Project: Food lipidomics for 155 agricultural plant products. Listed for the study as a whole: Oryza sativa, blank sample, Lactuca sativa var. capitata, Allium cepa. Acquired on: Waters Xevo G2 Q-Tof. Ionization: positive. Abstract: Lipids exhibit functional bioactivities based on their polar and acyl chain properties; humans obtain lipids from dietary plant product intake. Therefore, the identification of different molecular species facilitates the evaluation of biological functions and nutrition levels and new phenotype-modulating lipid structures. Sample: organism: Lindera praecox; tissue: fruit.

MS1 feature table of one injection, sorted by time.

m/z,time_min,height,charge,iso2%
688.603,8.94,3.4e2,-,-
424.410,8.94,3.2e2,-,-
864.801,8.94,2.8e2,-,-
149.023,8.94,8.7e2,-,-
424.392,8.95,6.7e2,-,-
945.863,8.95,4.5e2,-,-
851.781,8.95,4.4e2,-,-
759.668,8.95,3.1e2,-,-
675.589,8.95,3.0e2,-,-
1278.332,8.95,9.4e2,-,-
167.037,8.95,5.9e2,-,-
943.859,8.95,5.3e2,-,-
824.772,8.95,5.1e2,-,-
940.811,8.95,4.4e2,-,-
907.769,8.95,3.6e2,-,-
185.112,8.95,3.5e2,-,-
678.608,8.95,3.4e2,-,-
871.566,8.96,1.0e3,-,-
943.835,8.96,7.2e2,-,-
716.507,8.96,6.4e2,-,-
952.843,8.96,5.6e2,-,-
723.607,8.96,3.8e2,-,-
410.386,8.96,3.3e2,-,-
338.338,8.96,3.3e2,-,-
391.279,8.96,1.0e3,-,-
719.635,8.96,9.5e2,-,-
944.850,8.96,8.9e2,1,-
424.403,8.96,7.2e2,-,-
705.636,8.96,6.4e2,-,-
673.478,8.96,5.6e2,-,-
183.147,8.96,4.1e2,-,-
151.121,8.97,3.9e2,-,-
699.491,8.97,3.3e2,-,-
994.869,8.97,3.1e2,-,-
734.670,8.98,1.4e3,-,-
838.783,8.98,8.8e2,-,-
674.480,8.98,7.7e2,-,-
695.461,8.98,5.2e2,-,-
1369.216,8.98,3.4e2,-,-
872.534,8.98,7.1e2,-,-
879.814,8.98,4.4e2,-,-
782.496,8.98,2.9e2,-,-
720.654,8.99,9.9e2,1,-
733.661,8.99,7.9e2,-,-
930.831,8.99,5.3e2,-,-
783.499,8.99,5.1e2,1,-
676.606,8.99,4.4e2,-,-
675.604,8.99,4.1e2,-,-
712.501,8.99,3.4e2,-,-
952.826,9.00,1.5e3,-,-
932.850,9.00,4.2e2,-,-
545.509,9.00,3.7e2,-,-
392.301,9.00,3.6e2,-,-
183.152,9.00,3.4e2,-,-
734.677,9.01,1.4e3,1,-
720.663,9.01,1.2e3,1,-
954.842,9.01,4.8e2,-,-
427.375,9.01,4.0e2,-,-
167.032,9.01,3.2e2,-,-
1367.218,9.02,1.3e3,1,-
716.519,9.02,4.4e2,-,-
979.878,9.02,4.0e2,-,-
1381.245,9.03,6.8e2,-,-
978.858,9.03,6.8e2,1,-
170.128,9.04,7.2e2,-,-
188.961,9.04,4.6e2,-,-
695.629,9.04,4.1e2,-,-
392.283,9.04,3.9e2,-,-
865.805,9.05,5.4e2,-,-
149.937,9.05,4.3e2,-,-
802.642,9.05,3.0e2,-,-
873.574,9.06,4.8e2,-,-
697.586,9.06,4.8e2,-,-
190.960,9.07,5.4e2,-,-
1382.271,9.07,3.8e2,-,-
692.556,9.07,3.1e2,-,-
708.639,9.07,7.2e2,-,-
188.955,9.07,7.0e2,-,-
183.148,9.07,5.9e2,-,-
396.379,9.07,4.7e2,-,-
139.123,9.07,3.8e2,-,-
930.821,9.07,3.3e2,-,-
708.663,9.08,9.0e2,1,-
748.688,9.08,8.8e2,1,-
203.175,9.08,7.9e2,-,-
1382.234,9.08,5.6e2,-,-
217.196,9.08,3.4e2,-,-
142.120,9.08,3.2e2,-,-
872.574,9.08,1.2e3,-,-
698.486,9.08,5.0e2,-,-
711.612,9.08,4.3e2,1,-
191.182,9.08,3.1e2,-,-
797.517,9.08,3.1e2,-,-
864.779,9.09,4.1e2,-,-
865.790,9.09,4.0e2,-,-
697.576,9.09,3.5e2,-,-
713.484,9.09,3.3e2,-,-
575.496,9.09,7.2e2,-,-
712.501,9.09,5.2e2,-,-
716.515,9.09,6.5e2,-,-
599.495,9.09,4.5e2,-,-
1401.240,9.09,3.3e2,-,-
1392.407,9.10,7.3e2,-,-
720.650,9.10,4.9e2,-,-
205.194,9.10,3.3e2,-,-
714.676,9.10,1.1e3,-,-
734.683,9.10,7.4e2,-,-
398.387,9.10,6.9e2,-,-
203.180,9.10,5.1e2,1,-
852.785,9.10,5.1e2,1,-
969.866,9.10,3.6e2,-,-
824.755,9.10,3.6e2,-,-
904.830,9.10,3.6e2,-,-
673.486,9.10,3.4e2,1,-
690.497,9.11,1.4e3,-,-
747.672,9.11,6.9e2,-,-
695.448,9.11,5.6e2,-,-
427.379,9.11,5.2e2,-,-
691.518,9.11,4.6e2,-,-
129.102,9.11,3.7e2,-,-
758.567,9.11,3.0e2,-,-
1396.352,9.12,4.9e2,-,-
971.882,9.12,3.2e2,-,-
970.886,9.12,3.2e2,-,-
955.856,9.13,1.1e3,1,-
930.839,9.13,4.6e2,-,-
114.092,9.13,3.7e2,-,-
715.499,9.14,4.8e2,-,-
207.160,9.15,3.5e2,-,-
1358.376,9.16,7.3e2,1,-
979.845,9.16,4.6e2,-,-
788.621,9.16,4.4e2,-,-
928.806,9.17,6.0e2,-,-
151.124,9.17,4.1e2,-,-
978.879,9.18,8.0e2,-,-
707.644,9.18,4.1e2,-,-
167.037,9.18,3.8e2,-,-
930.806,9.18,3.2e2,-,-
1394.425,9.20,1.2e3,-,-
1358.366,9.20,9.0e2,-,-
128.107,9.20,5.1e2,-,-
955.869,9.20,4.9e2,-,-
978.847,9.21,8.9e2,1,-
694.639,9.21,5.6e2,-,-
301.217,9.21,4.7e2,-,-
774.613,9.21,3.5e2,-,-
338.334,9.21,3.1e2,-,-
137.109,9.21,3.0e2,-,-
695.481,9.22,5.3e2,-,-
748.695,9.22,4.2e2,1,-
719.459,9.22,3.9e2,-,-
968.861,9.22,3.8e2,-,-
717.510,9.22,3.4e2,-,-
967.836,9.22,2.9e2,-,-
872.579,9.22,6.1e2,-,-
890.817,9.22,3.4e2,-,-
384.374,9.23,8.9e2,-,-
575.507,9.23,5.8e2,-,-
717.436,9.23,3.6e2,-,-
872.556,9.23,5.2e2,-,-
718.527,9.23,3.8e2,-,-
721.659,9.23,3.5e2,-,-
190.958,9.23,8.6e2,-,-
1394.394,9.23,7.0e2,-,-
697.489,9.23,6.3e2,-,-
967.848,9.23,5.8e2,-,-
712.480,9.23,5.2e2,1,-
151.125,9.23,3.7e2,-,-
301.213,9.23,3.4e2,-,-
419.313,9.23,3.0e2,-,-
391.281,9.24,1.2e3,-,-
129.102,9.24,5.9e2,-,-
994.866,9.24,4.6e2,-,-
853.803,9.24,6.8e2,-,-
155.115,9.24,5.4e2,-,-
716.523,9.24,4.4e2,-,-
688.486,9.24,3.7e2,-,-
207.158,9.24,3.3e2,-,-
1391.380,9.25,6.1e2,-,-
992.870,9.25,5.0e2,-,-
966.844,9.25,8.3e2,-,-
758.571,9.25,5.0e2,-,-
427.379,9.25,4.8e2,-,-
1395.380,9.25,3.8e2,-,-
128.102,9.25,3.8e2,-,-
772.600,9.25,3.0e2,-,-
719.445,9.26,4.0e2,-,-
852.799,9.26,8.0e2,-,-
183.155,9.27,5.6e2,-,-
694.647,9.27,5.2e2,-,-
708.650,9.27,5.1e2,-,-
167.031,9.27,3.7e2,-,-
714.511,9.27,1.5e3,1,-
992.836,9.27,1.1e3,-,-
1356.351,9.27,5.5e2,-,-
188.959,9.27,8.0e2,-,-
996.901,9.27,5.2e2,-,-
692.520,9.27,3.9e2,-,-
1391.411,9.27,3.4e2,-,-
707.648,9.28,1.1e3,-,-
149.929,9.28,8.0e2,-,-
575.496,9.28,4.7e2,-,-
980.822,9.28,4.6e2,-,-
151.121,9.28,3.6e2,-,-
707.661,9.28,8.1e2,-,-
721.683,9.28,4.9e2,-,-
681.626,9.28,3.9e2,-,-
993.865,9.28,3.8e2,-,-
169.134,9.29,1.0e3,-,-
871.569,9.29,9.7e2,-,-
576.517,9.29,4.9e2,-,-
853.804,9.29,3.0e2,-,-
410.387,9.29,8.2e2,-,-
995.874,9.30,1.1e3,-,-
673.475,9.30,5.1e2,-,-
997.894,9.30,1.0e3,-,-
392.290,9.30,5.5e2,-,-
575.506,9.30,4.9e2,-,-
203.179,9.30,3.8e2,-,-
696.459,9.30,3.3e2,-,-
713.500,9.30,2.9e2,-,-
719.468,9.30,5.6e2,-,-
128.104,9.31,6.7e2,-,-
688.492,9.31,5.8e2,-,-
207.161,9.31,3.3e2,-,-
188.957,9.31,6.9e2,-,-
301.215,9.31,3.4e2,-,-
880.799,9.31,2.9e2,-,-
879.819,9.32,8.3e2,-,-
714.475,9.32,6.0e2,-,-
983.883,9.32,3.2e2,-,-
720.464,9.32,3.0e2,-,-
151.125,9.32,3.0e2,-,-
691.500,9.33,8.6e2,1,-
111.093,9.33,6.7e2,-,-
712.491,9.33,4.8e2,-,-
139.123,9.33,4.8e2,-,-
980.882,9.33,4.1e2,-,-
1350.390,9.33,3.9e2,-,-
1398.291,9.33,3.7e2,1,-
993.848,9.33,3.5e2,-,-
1384.262,9.33,2.9e2,-,-
137.106,9.33,4.9e2,-,-
722.673,9.34,9.9e2,1,-
171.150,9.36,5.8e2,-,-
916.805,9.36,5.6e2,-,-
699.613,9.36,3.1e2,-,-
942.839,9.37,1.2e3,-,-
575.497,9.37,8.4e2,-,-
785.501,9.37,3.1e2,-,-
735.672,9.38,9.0e2,-,-
695.477,9.38,5.8e2,-,-
1397.269,9.38,4.5e2,-,-
735.658,9.40,1.2e3,-,-
722.686,9.40,1.2e3,1,-
943.857,9.40,8.0e2,-,-
170.126,9.40,6.4e2,-,-
1377.212,9.40,6.1e2,1,-
715.497,9.40,5.5e2,-,-
697.480,9.40,4.2e2,-,-
151.123,9.40,3.6e2,-,-
689.498,9.40,2.8e2,-,-
699.607,9.42,7.2e2,-,-
872.586,9.42,6.5e2,-,-
818.777,9.42,5.8e2,1,-
737.700,9.43,9.0e2,-,-
114.092,9.43,3.2e2,-,-
723.674,9.45,3.5e2,-,-
708.673,9.45,3.3e2,-,-
171.145,9.46,3.1e2,-,-
279.159,9.46,3.0e2,-,-
735.688,9.46,7.0e2,-,-
688.505,9.46,4.4e2,-,-
692.500,9.46,4.2e2,-,-
930.845,9.47,9.5e2,-,-
1048.945,9.47,6.6e2,1,-
125.108,9.47,5.9e2,-,-
956.868,9.47,5.8e2,-,-
716.532,9.47,5.5e2,-,-
712.480,9.47,5.4e2,-,-
867.817,9.47,3.2e2,-,-
844.794,9.47,3.2e2,-,-
930.856,9.47,1.2e3,-,-
128.110,9.47,4.9e2,-,-
155.115,9.47,2.9e2,-,-
980.859,9.47,8.7e2,-,-
188.959,9.47,8.6e2,-,-
1032.917,9.47,7.4e2,-,-
695.468,9.47,7.1e2,-,-
1008.940,9.47,3.8e2,-,-
873.570,9.47,3.0e2,-,-
980.871,9.48,1.4e3,-,-
1047.908,9.48,4.6e2,-,-
1021.876,9.48,4.1e2,-,-
207.157,9.48,3.6e2,-,-
673.473,9.49,3.9e2,-,-
1074.950,9.49,3.8e2,-,-
1097.753,9.49,3.3e2,-,-
981.867,9.50,8.4e2,-,-
167.036,9.50,5.0e2,-,-
1007.915,9.51,9.9e2,-,-
427.375,9.51,4.7e2,-,-
1465.425,9.52,1.3e3,-,-
1470.419,9.52,9.4e2,-,-
147.930,9.52,7.1e2,-,-
872.588,9.52,5.4e2,-,-
1432.397,9.54,6.4e2,1,-
1010.891,9.55,4.5e2,-,-
338.342,9.56,3.9e2,-,-
1465.396,9.57,8.1e2,-,-
1467.414,9.58,1.1e3,-,-
169.134,9.58,9.2e2,-,-
1000.883,9.58,6.5e2,-,-
930.848,9.59,1.2e3,1,-
866.830,9.59,5.3e2,-,-
139.120,9.59,3.8e2,-,-
167.034,9.59,2.9e2,-,-
183.149,9.59,4.9e2,-,-
959.888,9.59,2.8e2,-,-
111.091,9.60,1.2e3,-,-
391.284,9.60,1.1e3,-,-
149.021,9.60,6.0e2,-,-
691.493,9.60,5.7e2,-,-
1366.425,9.60,3.3e2,-,-
409.387,9.60,3.0e2,-,-
714.496,9.60,1.5e3,1,-
151.120,9.60,3.3e2,-,-
971.913,9.60,3.2e2,-,-
188.962,9.61,5.7e2,-,-
982.888,9.61,4.9e2,-,-
1431.373,9.61,4.7e2,-,-
961.813,9.61,4.6e2,-,-
139.126,9.62,3.8e2,-,-
114.089,9.62,3.0e2,-,-
719.445,9.62,3.0e2,-,-
997.887,9.62,9.7e2,-,-
690.525,9.62,6.1e2,-,-
984.918,9.62,3.0e2,-,-
118.089,9.62,2.9e2,-,-
156.138,9.62,2.8e2,-,-
1467.438,9.62,7.5e2,-,-
1026.907,9.62,4.8e2,-,-
982.865,9.62,4.1e2,-,-
697.476,9.62,3.8e2,-,-
673.486,9.62,3.2e2,-,-
391.292,9.63,9.6e2,-,-
871.565,9.63,9.1e2,-,-
128.106,9.63,4.9e2,-,-
688.484,9.63,4.7e2,-,-
171.150,9.63,4.3e2,-,-
1073.967,9.63,4.1e2,-,-
1006.897,9.63,3.1e2,-,-
158.157,9.63,2.8e2,-,-
391.278,9.63,1.1e3,-,-
147.930,9.63,9.3e2,-,-
712.491,9.63,5.3e2,-,-
392.285,9.63,5.1e2,-,-
114.092,9.63,3.6e2,-,-
692.513,9.64,3.4e2,-,-
696.452,9.64,3.2e2,-,-
149.933,9.64,6.4e2,-,-
1469.426,9.64,3.4e2,-,-
972.875,9.65,3.9e2,-,-
279.161,9.65,3.0e2,-,-
1425.407,9.65,1.3e3,-,-
961.827,9.65,2.9e2,-,-
190.957,9.66,6.3e2,-,-
691.513,9.66,5.8e2,-,-
959.849,9.66,3.0e2,-,-
156.140,9.66,2.9e2,-,-
918.861,9.66,3.9e2,-,-
673.476,9.66,9.2e2,-,-
1427.425,9.66,8.0e2,-,-
575.496,9.66,5.2e2,-,-
392.295,9.66,3.7e2,-,-
1006.913,9.66,3.2e2,-,-
696.468,9.67,4.1e2,1,-
301.209,9.67,3.5e2,-,-
391.286,9.67,1.1e3,-,-
139.121,9.67,4.3e2,-,-
155.120,9.67,3.9e2,-,-
918.848,9.68,7.6e2,1,-
960.889,9.68,3.3e2,-,-
599.506,9.68,5.6e2,-,-
279.160,9.68,3.5e2,-,-
1466.386,9.68,2.9e2,-,-
149.930,9.69,1.1e3,-,-
188.958,9.69,6.6e2,-,-
920.868,9.69,4.1e2,-,-
873.579,9.69,3.1e2,-,-
171.150,9.69,4.4e2,-,-
392.283,9.69,3.5e2,-,-
190.959,9.70,7.5e2,-,-
880.831,9.70,3.2e2,-,-
125.110,9.70,6.0e2,-,-
673.482,9.70,4.2e2,-,-
338.337,9.71,4.9e2,-,-
924.839,9.71,3.8e2,-,-
871.568,9.71,9.3e2,-,-
142.123,9.72,3.4e2,-,-
